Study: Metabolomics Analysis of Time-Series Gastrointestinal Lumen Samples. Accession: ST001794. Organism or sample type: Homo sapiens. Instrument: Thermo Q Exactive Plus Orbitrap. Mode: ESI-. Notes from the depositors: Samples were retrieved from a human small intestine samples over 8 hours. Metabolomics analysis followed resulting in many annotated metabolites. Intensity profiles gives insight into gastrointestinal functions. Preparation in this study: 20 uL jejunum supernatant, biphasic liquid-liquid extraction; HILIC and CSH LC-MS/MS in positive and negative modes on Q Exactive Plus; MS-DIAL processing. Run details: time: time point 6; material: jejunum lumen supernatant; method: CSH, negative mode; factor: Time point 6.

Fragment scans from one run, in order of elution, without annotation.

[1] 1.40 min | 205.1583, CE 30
#Ion m/z  I
160.9329  3
162.8919  1
205.1584  100

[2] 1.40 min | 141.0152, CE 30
#Ion m/z  I
73.6755  58
123.8362  62
141.0191  100

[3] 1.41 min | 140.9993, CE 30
#Ion m/z  I
84.4962  82
85.5521  82
98.1886  100
134.0500  83

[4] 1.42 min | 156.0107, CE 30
#Ion m/z  I
79.9796  3
92.0489  46
156.0107  100

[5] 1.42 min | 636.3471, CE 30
#Ion m/z  I
141.0152  100
255.2312  8
480.3084  3

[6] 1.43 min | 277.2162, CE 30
#Ion m/z  I
275.2010  1
277.2160  100

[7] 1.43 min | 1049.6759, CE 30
#Ion m/z  I
224.0681  4
255.2315  100
480.3079  73

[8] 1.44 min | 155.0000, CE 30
#Ion m/z  I
154.9457  100

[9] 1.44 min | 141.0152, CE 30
#Ion m/z  I
89.2318  100

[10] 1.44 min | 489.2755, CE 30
#Ion m/z  I
283.1092  100

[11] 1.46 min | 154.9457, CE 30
#Ion m/z  I
154.9457  100
154.9767  1

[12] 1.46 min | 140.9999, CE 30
#Ion m/z  I
70.5292  98
78.1035  84
84.7372  83
116.2642  100

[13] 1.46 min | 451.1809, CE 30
#Ion m/z  I
154.9457  66
172.9563  100
277.2161  20

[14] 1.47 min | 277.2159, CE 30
#Ion m/z  I
275.1996  1
277.2160  100

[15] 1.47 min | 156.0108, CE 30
#Ion m/z  I
78.9715  2
79.9795  4
92.0489  48
156.0108  100

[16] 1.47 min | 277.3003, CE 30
#Ion m/z  I
233.2266  93
259.2053  100
275.2018  74

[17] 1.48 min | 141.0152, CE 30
#Ion m/z  I
82.4707  100
96.9931  77

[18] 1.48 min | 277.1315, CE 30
#Ion m/z  I
277.1449  1
277.2160  100
277.3088  1

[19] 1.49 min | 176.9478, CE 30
#Ion m/z  I
94.9790  10
156.9413  100
158.9363  9
176.9476  18

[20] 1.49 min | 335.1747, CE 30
#Ion m/z  I
72.6311  11
76.5613  10
91.3177  11
205.2699  11
224.8419  14
277.2162  52
335.1749  100

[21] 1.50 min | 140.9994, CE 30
#Ion m/z  I
74.4599  80
76.4499  87
98.5737  100

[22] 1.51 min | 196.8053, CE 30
#Ion m/z  I
111.7204  63
151.8623  59
154.9461  100

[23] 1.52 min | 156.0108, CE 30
#Ion m/z  I
78.9718  2
79.9795  2
92.0489  51
156.0108  100

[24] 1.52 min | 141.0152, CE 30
#Ion m/z  I
94.1239  81
101.5992  100
127.5054  100

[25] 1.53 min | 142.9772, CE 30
#Ion m/z  I
72.6816  51
127.2672  55
142.9778  100

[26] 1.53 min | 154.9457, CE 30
#Ion m/z  I
72.9914  1
154.9456  100

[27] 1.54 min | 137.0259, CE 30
#Ion m/z  I
76.9683  30
94.9789  100
137.0235  8

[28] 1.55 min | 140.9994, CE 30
#Ion m/z  I
97.5534  100

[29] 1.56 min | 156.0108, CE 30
#Ion m/z  I
78.9717  2
79.9794  4
92.0489  45
156.0107  100

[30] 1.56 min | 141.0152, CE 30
#Ion m/z  I
72.9733  72
78.1129  61
135.0915  62
141.0178  100

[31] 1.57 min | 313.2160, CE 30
#Ion m/z  I
78.3019  1
313.2159  100

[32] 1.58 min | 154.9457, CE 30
#Ion m/z  I
154.9077  1
154.9457  100

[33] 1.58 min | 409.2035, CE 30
#Ion m/z  I
283.2426  6
313.2166  100
327.2327  25
391.2320  55

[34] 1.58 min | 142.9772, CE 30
#Ion m/z  I
85.1075  48
139.1854  54
142.9776  100

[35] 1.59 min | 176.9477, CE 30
#Ion m/z  I
94.9789  9
156.9414  100
158.9368  10
176.9472  20

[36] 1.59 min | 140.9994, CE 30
#Ion m/z  I
84.6267  82
90.4226  87
95.5960  92
139.0745  100

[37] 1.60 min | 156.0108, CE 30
#Ion m/z  I
78.9719  1
79.9793  4
92.0489  48
156.0108  100

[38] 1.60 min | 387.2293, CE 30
#Ion m/z  I
118.9913  92
160.8702  100
219.9001  96
238.7515  84

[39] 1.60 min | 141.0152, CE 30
#Ion m/z  I
82.1807  94
125.7131  92
136.5619  100
141.0182  96

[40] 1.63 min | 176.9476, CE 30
#Ion m/z  I
94.9789  14
156.9413  100
158.9366  9
176.9475  19

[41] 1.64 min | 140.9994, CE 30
#Ion m/z  I
72.7421  100
98.4788  95
136.3546  93

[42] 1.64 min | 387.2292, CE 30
#Ion m/z  I
117.0593  38
125.1286  36
198.9956  100
304.2125  66

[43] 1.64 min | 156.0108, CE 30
#Ion m/z  I
79.9795  3
92.0489  46
156.0108  100

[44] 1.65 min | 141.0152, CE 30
#Ion m/z  I
72.0549  43
81.2840  44
95.4780  46
95.5369  45
103.8981  45
134.4524  56
141.0191  100

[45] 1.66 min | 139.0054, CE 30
#Ion m/z  I
96.9584  100
139.0057  34

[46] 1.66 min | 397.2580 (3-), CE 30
#Ion m/z  I
82.2073  12
103.1173  14
159.8743  11
200.1588  48
232.9218  16
254.9061  100
280.7113  11
314.8724  57
322.2483  12
336.8416  12
336.9059  14
378.8630  15
414.8271  12
548.4044  12
610.8640  12
645.2059  11
1123.4927  15

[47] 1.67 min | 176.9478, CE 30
#Ion m/z  I
94.9789  15
156.9413  100
158.9377  9
176.9481  22

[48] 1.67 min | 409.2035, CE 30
#Ion m/z  I
201.8462  4
216.8215  4
313.2160  100
348.8437  4
390.8639  3
391.2324  50

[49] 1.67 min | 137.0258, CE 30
#Ion m/z  I
76.7774  9
82.4547  10
82.4768  9
82.6264  8
94.9788  100
118.4164  8

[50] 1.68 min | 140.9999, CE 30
#Ion m/z  I
78.8229  97
81.1135  100
129.2488  82

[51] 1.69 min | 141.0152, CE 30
#Ion m/z  I
83.6151  100
102.3036  100
108.4828  99

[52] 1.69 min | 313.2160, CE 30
#Ion m/z  I
276.8776  1
313.2158  100

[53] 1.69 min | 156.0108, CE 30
#Ion m/z  I
78.9715  2
79.9794  4
92.0489  42
156.0108  100

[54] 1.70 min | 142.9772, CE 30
#Ion m/z  I
142.9770  46
143.0234  100
143.1057  24

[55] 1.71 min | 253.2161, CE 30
#Ion m/z  I
253.2160  100

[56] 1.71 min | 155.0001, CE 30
#Ion m/z  I
73.9417  100

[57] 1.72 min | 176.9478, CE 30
#Ion m/z  I
94.9787  18
156.9413  100
158.9374  10
176.9481  16

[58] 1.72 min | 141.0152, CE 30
#Ion m/z  I
72.1900  100
107.1534  92

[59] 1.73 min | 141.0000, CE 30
#Ion m/z  I
80.6498  100
85.9407  88

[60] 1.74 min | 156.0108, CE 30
#Ion m/z  I
78.9717  3
79.9794  2
92.0489  44
156.0108  100

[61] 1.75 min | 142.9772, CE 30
#Ion m/z  I
78.2100  56
80.5511  53
99.7202  59
142.9774  100

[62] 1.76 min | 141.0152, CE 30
#Ion m/z  I
86.8739  65
94.1376  77
102.6199  79
120.7157  67
141.0181  100

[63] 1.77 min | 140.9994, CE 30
#Ion m/z  I
73.5899  99
106.3069  100

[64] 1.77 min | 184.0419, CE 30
#Ion m/z  I
76.9683  6
94.9790  2
101.0202  2
162.1415  2
166.0315  9
182.0252  2
184.0420  100

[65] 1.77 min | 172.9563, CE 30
#Ion m/z  I
154.9457  100
172.9563  20

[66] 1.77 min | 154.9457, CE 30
#Ion m/z  I
76.9689  1
77.0213  1
154.9457  100

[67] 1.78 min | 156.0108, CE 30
#Ion m/z  I
78.9718  2
79.9794  2
92.0489  45
156.0108  100

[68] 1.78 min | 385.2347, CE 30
#Ion m/z  I
259.2408  6
303.2314  100
385.2337  18

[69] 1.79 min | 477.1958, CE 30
#Ion m/z  I
154.9457  78
161.0508  3
172.9563  100
203.1679  5
221.7539  4
303.2315  49
342.9906  4

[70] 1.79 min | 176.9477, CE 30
#Ion m/z  I
94.9789  13
156.9414  100
158.9371  8
176.9474  21

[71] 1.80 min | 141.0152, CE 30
#Ion m/z  I
73.5235  95
76.4541  88
88.8942  81
91.3932  87
97.5414  100
108.2676  90

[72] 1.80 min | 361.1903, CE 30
#Ion m/z  I
71.8930  7
137.1822  9
196.9357  9
198.9886  25
303.2323  55
361.1904  100

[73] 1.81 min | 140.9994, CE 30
#Ion m/z  I
72.2151  99
94.5816  83
110.5092  92
117.9511  93
126.8021  100

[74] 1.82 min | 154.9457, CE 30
#Ion m/z  I
81.9056  1
92.9199  1
154.9457  100
